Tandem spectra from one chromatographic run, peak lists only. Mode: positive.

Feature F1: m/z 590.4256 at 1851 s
57.0341 3
73.0679 16
101.0626 11
121.0638 11
147.1007 100
227.1261 15
247.2056 6
283.1461 25
291.2203 13
291.2366 10
355.2081 29
481.3259 17
481.3514 18
573.3831 26
573.4094 49

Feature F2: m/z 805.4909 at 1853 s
105.0696 26
177.1129 100
225.1153 75
374.1910 73

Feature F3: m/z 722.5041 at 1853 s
55.0624 7
71.0888 6
73.0679 13
101.0608 24
133.0788 28
147.1003 38
149.1030 3
165.0891 6
247.1904 11
247.2085 36
291.2180 4
379.2518 9
613.4294 22
705.4683 100
705.5079 57

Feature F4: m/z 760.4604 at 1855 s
105.0677 8
133.0893 5
147.0722 2
225.1355 4
281.0499 6
373.2022 7
535.3328 8
639.3497 7
743.4329 36
743.4601 5
760.4630 100

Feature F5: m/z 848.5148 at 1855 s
105.0718 53
240.1017 81
831.4900 100
831.5205 100

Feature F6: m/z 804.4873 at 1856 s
89.0598 19
133.0837 4
177.1114 22
177.1217 9
787.4266 47
787.4722 94
787.5009 9
804.4863 100

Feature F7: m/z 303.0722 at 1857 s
56.9651 27
56.9720 54
88.0758 100
161.9993 90

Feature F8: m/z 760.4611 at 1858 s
89.0618 3
105.0668 2
105.0742 1
131.0733 1
133.0827 9
147.0642 8
225.1255 10
251.1511 2
281.0492 15
282.0432 9
283.0402 3
295.1094 2
357.0446 2
639.3541 4
639.3722 11
743.4072 4
743.4610 16
760.4656 100

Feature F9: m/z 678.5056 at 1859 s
55.0572 14
57.0370 15
73.0670 25
147.1039 44
227.1399 29
247.2124 46
271.1473 16
291.2335 41
291.2431 33
315.1712 43
335.2665 27
371.2090 19
441.3393 20
569.4108 35
661.4247 25
661.4515 100
661.4745 25
661.4995 50

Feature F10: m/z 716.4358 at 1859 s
105.0692 12
133.0779 2
133.0871 3
133.0958 2
197.1311 1
221.1375 3
225.1252 7
241.1031 3
269.1548 3
329.2003 2
373.2165 8
595.3368 49
699.3668 22
699.4167 46
716.4290 100

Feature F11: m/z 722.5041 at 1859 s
71.0871 3
73.0663 6
85.1044 4
147.1024 44
165.0869 6
203.1324 4
209.1114 8
221.1385 4
271.1427 3
279.1567 5
291.2421 11
315.1762 3
359.2011 5
485.3540 20
541.3716 19
613.4000 5
613.4333 7
705.4733 100

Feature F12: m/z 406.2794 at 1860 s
129.0197 16
217.0533 58
222.9744 5
261.0426 100
275.8653 18
353.0796 13
365.1339 74
365.1527 21
371.0908 21
406.2747 85

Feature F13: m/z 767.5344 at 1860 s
147.0993 77
530.3824 7
750.4945 88
750.5376 100

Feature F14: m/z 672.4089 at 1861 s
105.0706 15
329.1874 3
373.2226 20
447.2515 10
507.2936 4
551.3223 43
655.3580 19
655.3955 32
672.4000 100

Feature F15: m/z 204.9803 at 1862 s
57.0724 4
65.0409 24
87.0420 2
91.0545 3
93.0327 9
121.0288 18
149.0222 100

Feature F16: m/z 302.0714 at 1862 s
56.9678 13
111.0111 3
113.0219 14
113.0308 31
144.9939 22
147.9816 8
160.9850 26
160.9957 12
217.0551 100
235.0582 26
261.0396 31
279.0578 28

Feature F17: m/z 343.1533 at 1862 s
101.0221 6
101.0320 6
129.0086 25
141.0181 20
149.0232 40
169.0034 28
184.9991 7
212.9923 68
230.9996 17
302.1439 100

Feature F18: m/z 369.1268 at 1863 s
57.0770 4
121.0312 4
149.0213 44
151.0083 47
167.0085 18
210.9917 9
229.0014 8
238.9167 48
238.9938 100

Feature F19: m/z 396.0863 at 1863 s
105.0322 20
149.0233 73
149.9753 22
177.9677 10
193.9671 27
204.9585 8
204.9687 8
217.0432 6
217.0577 11
221.9601 100
248.9486 43
248.9636 14
261.0500 22
277.9977 10
278.0273 51
322.0245 9
355.0579 15
396.0907 12

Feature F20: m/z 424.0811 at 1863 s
55.9369 12
57.0743 10
105.0355 24
125.9792 6
149.0215 100
149.9718 32
177.9667 3
193.9567 4
193.9675 11
204.9560 34
217.0577 15
221.9611 98
248.9538 66
278.0111 35
278.0237 99
322.0038 14
383.0883 5
424.0754 27

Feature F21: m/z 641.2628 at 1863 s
204.9819 2
217.0534 31
235.0636 4
261.0406 54
279.0565 11
301.1413 4
307.0477 12
363.1133 100
381.1269 5
641.2540 13

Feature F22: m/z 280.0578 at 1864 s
65.0403 6
66.0431 3
93.0345 6
94.0378 3
121.0283 11
122.0329 8
149.0231 100
150.0264 88

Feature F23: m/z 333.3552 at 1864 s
58.0671 19
59.0671 6
65.0416 4
91.0552 56
92.0582 34
98.9849 2
240.2713 28
241.2692 100

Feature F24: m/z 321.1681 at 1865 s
57.0729 21
84.9555 25
100.0733 55
149.0294 100
164.9849 35

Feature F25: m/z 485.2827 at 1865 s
119.0877 4
133.1008 9
155.0109 2
256.2609 8
313.2557 14
313.2768 100
363.0939 7
363.1073 4
449.2861 12

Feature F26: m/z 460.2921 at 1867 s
57.0747 6
69.0340 4
85.1004 3
89.0629 5
91.0536 10
107.0845 9
119.0855 58
133.0820 11
135.0824 22
195.1256 23
257.2498 12
281.1327 12
337.1173 5
363.2907 10
363.3137 100
366.1540 17
415.2024 31
415.2218 13

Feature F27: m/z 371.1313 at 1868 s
73.0489 31
101.0599 3
111.0437 5
129.0553 8
133.0130 6
147.0659 4
149.0447 6
178.9598 4
207.0322 3
222.9364 11
248.9907 18
250.9668 46
265.0187 13
267.0005 100
268.9840 6
281.0492 19
285.0080 8
355.0690 36

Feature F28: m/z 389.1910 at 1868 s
73.0486 21
129.0516 15
133.0111 15
191.0074 14
207.0355 36
223.0676 11
249.9931 11
250.9523 11
251.9688 22
251.9873 10
265.0150 8
266.9999 32
268.0026 83
281.0613 11
282.0535 13
356.0551 23
356.0760 100
372.1005 22

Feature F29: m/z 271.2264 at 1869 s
55.0567 98
57.0738 100
86.0908 41
188.8716 61

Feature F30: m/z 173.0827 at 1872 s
55.9367 8
55.9441 3
59.9283 11
61.0048 6
69.0470 12
71.0600 38
72.9407 23
72.9889 6
76.0234 24
88.0081 10
88.0226 3
90.9052 70
103.0318 24
103.0377 11
131.9276 27
173.0836 100

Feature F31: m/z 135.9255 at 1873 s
53.0444 12
57.9367 6
57.9423 6
59.9304 7
65.0410 65
68.9787 18
72.9412 11
77.0411 26
91.0561 32
92.0479 16
93.0603 18
94.8958 21
105.0718 4
107.0740 9
109.0139 31
119.0342 37
120.0790 100
121.0868 19

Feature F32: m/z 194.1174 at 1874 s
58.0691 7
77.0399 46
79.0551 6
91.0552 8
95.0594 3
107.0481 70
135.0446 100
194.1141 63

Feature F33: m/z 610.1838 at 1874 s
73.0484 5
147.0652 16
149.0391 2
221.0812 16
221.0954 4
248.9989 3
250.9585 3
267.0004 36
281.0497 35
326.9544 5
355.0680 100
384.9396 5
400.9799 22
401.0154 3
415.0304 6
489.0668 15
564.0935 5

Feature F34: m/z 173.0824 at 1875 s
55.9347 13
62.9864 23
69.0508 11
70.0541 15
71.0570 19
71.0665 4
72.9364 4
76.0209 37
90.9044 100
103.0269 18
173.0860 71

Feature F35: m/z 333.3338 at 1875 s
58.0705 6
65.0442 9
91.0544 20
92.0611 8
98.9838 4
240.2673 17
241.2696 53
333.3337 100

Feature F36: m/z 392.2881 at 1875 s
58.0799 2
71.0870 4
149.0213 100
150.0238 61
167.0313 10

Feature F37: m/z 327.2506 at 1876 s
77.0371 3
80.9737 3
98.9847 16
152.0676 10
153.0727 2
168.0469 9
215.0273 8
227.0802 2
233.0438 2
251.0469 3
327.2503 100

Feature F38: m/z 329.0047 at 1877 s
80.9745 35
95.0889 8
98.9827 100
174.9820 28

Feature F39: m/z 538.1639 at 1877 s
73.0460 3
147.0633 25
265.0215 45
281.0432 17
281.0537 100
282.0453 6
283.0434 95
326.9705 74
328.9554 44
417.0323 77
417.0523 21
505.0942 85
505.1203 54

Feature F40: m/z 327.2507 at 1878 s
77.0361 1
77.0394 2
80.9727 2
98.9842 21
140.0577 1
150.0479 1
151.0537 3
152.0586 7
153.0732 4
169.0593 1
174.9887 2
215.0249 5
228.0948 2
229.0956 1
233.0428 2
327.2490 100

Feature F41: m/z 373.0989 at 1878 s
73.0493 49
134.0140 6
147.0696 10
192.9929 8
205.0042 16
207.0359 20
209.0246 16
250.9724 33
250.9865 73
251.9658 35
252.9680 44
266.9974 66
268.0119 16
268.9947 100
269.0163 16
283.0692 19
357.0632 89
357.0846 5

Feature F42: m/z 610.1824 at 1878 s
73.0483 7
147.0671 8
207.0362 7
221.0830 24
250.9596 7
265.0166 14
266.9969 56
280.1538 4
281.0521 18
326.9470 5
326.9696 4
339.0309 4
355.0717 100
384.9465 8
400.9846 23
415.0343 18
489.0687 19
610.1847 56

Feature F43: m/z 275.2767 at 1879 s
57.0748 36
70.0718 100
133.9216 18
174.0611 63
192.8233 66

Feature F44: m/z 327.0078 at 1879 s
77.0403 7
80.9733 17
98.9865 100
151.0504 23
152.0609 73
153.0667 25
168.0577 41
174.9998 10
212.8585 16
215.0278 60
228.0914 37
229.1169 34

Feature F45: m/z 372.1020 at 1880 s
73.0488 23
74.0482 12
129.0551 17
148.0609 17
149.0400 11
223.9360 25
248.9937 18
250.9580 17
250.9735 26
251.9689 59
266.9886 11
267.0018 46
267.9981 100
282.0403 16
340.0490 13
355.1106 35
356.0425 10
356.0657 60

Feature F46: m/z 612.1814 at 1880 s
73.0464 7
147.0654 15
221.0802 25
222.0807 8
266.9981 29
268.0011 40
268.9852 11
268.9973 11
283.0490 21
328.9685 12
355.0739 56
356.0541 25
357.0610 78
357.0838 16
373.0834 10
401.9855 10
402.9854 42
612.1732 100

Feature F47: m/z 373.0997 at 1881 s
73.0488 32
75.0455 14
133.0114 8
135.0132 8
205.0152 9
224.9367 5
250.9548 14
250.9802 21
252.9666 16
267.0015 32
267.9913 32
268.9982 100
283.0413 17
287.0035 17
355.0591 12
357.0497 8
357.0690 23
357.0883 4

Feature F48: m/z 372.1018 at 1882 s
73.0472 32
74.0514 22
129.0582 12
133.0128 12
223.9291 19
248.9880 23
250.9641 26
251.9622 79
266.0161 44
266.9949 78
267.9937 100
268.0101 39
269.9855 10
282.0575 14
283.2604 11
286.0116 14
356.0409 20
356.0718 84

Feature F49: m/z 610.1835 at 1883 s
73.0495 11
147.0571 2
207.0237 4
221.0825 25
266.9957 30
281.0472 36
326.9736 5
355.0670 100
371.0966 5
384.9383 4
400.9779 14
400.9991 13
489.0294 3
489.0450 8
577.1296 14
610.1774 48

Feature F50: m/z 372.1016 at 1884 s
73.0494 48
74.0526 12
205.0164 20
222.9344 10
223.9349 10
249.9783 11
249.9903 16
250.9604 36
251.9736 65
266.9878 24
267.0041 48
267.9958 100
268.0116 32
281.0569 15
282.0426 55
283.2624 50
356.0669 92
356.0845 19

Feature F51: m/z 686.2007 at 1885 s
73.0497 27
209.0356 7
221.0871 57
223.0733 20
267.0009 37
281.0446 38
324.9871 33
341.0251 100
342.0266 17
357.0680 34
429.1022 75
431.1011 94

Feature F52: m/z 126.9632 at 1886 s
53.0404 42
53.9415 8
55.0562 21
55.9600 4
57.9382 81
59.9330 100
65.0398 9
68.0513 10
71.9545 20
80.0478 5
84.9613 27
85.9332 75
100.9598 35
108.0459 12
109.0236 12

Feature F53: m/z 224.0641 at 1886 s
74.0516 5
80.0484 2
83.9277 2
133.9186 4
134.0207 11
137.9638 6
138.9718 6
141.9350 4
146.0574 6
161.9468 6
163.9773 5
190.0323 3
190.9997 17
192.0006 100
207.0229 12
208.0310 64

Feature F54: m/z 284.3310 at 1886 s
57.0741 11
60.0832 11
74.9363 3
149.0603 16
284.3340 100

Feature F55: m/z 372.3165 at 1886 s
73.0472 34
74.0469 17
83.0496 6
129.0535 13
133.0113 7
192.9715 9
249.9891 19
250.0062 5
250.9669 17
251.9652 54
265.0195 18
266.0156 16
266.9961 45
268.0006 100
281.0498 11
282.0523 31
356.0414 9
356.0716 52

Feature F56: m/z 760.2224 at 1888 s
73.0521 8
209.0246 17
221.0766 9
281.0522 63
282.0496 15
283.0453 58
326.9559 5
341.0296 5
343.0171 22
357.0846 11
429.0874 38
431.0689 6
504.1009 7
505.1122 20
760.2293 100

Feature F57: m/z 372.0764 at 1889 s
73.0499 37
74.0523 13
129.0600 13
223.9404 13
249.9945 22
250.9627 30
250.9766 10
251.9748 81
265.0204 7
266.0210 9
266.9993 71
268.0015 100
269.9829 7
281.0479 16
282.0512 10
282.0666 7
355.1082 27
356.0616 70

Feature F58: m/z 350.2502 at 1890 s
59.0325 21
69.0741 8
72.0836 36
87.0598 3
87.0677 6
91.0530 24
102.1263 7
105.0753 7
115.0925 16
143.0869 42
162.0989 4
171.1203 55
279.1012 28
350.2479 100

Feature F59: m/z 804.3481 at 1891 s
69.0366 23
259.1033 15
711.3037 100
787.4401 53

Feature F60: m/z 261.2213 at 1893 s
56.9681 39
57.9401 65
70.0676 58
71.0862 58
84.9592 32
86.1006 21
111.0121 36
127.8848 39
134.9722 100
159.1121 14
160.9886 15
175.9972 15
206.9678 17
217.0441 51
231.1753 35

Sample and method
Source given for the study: vinegar
Mass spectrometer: Agilent 5977B,  TripleTOF5600
Material: commercial vinegar
Project: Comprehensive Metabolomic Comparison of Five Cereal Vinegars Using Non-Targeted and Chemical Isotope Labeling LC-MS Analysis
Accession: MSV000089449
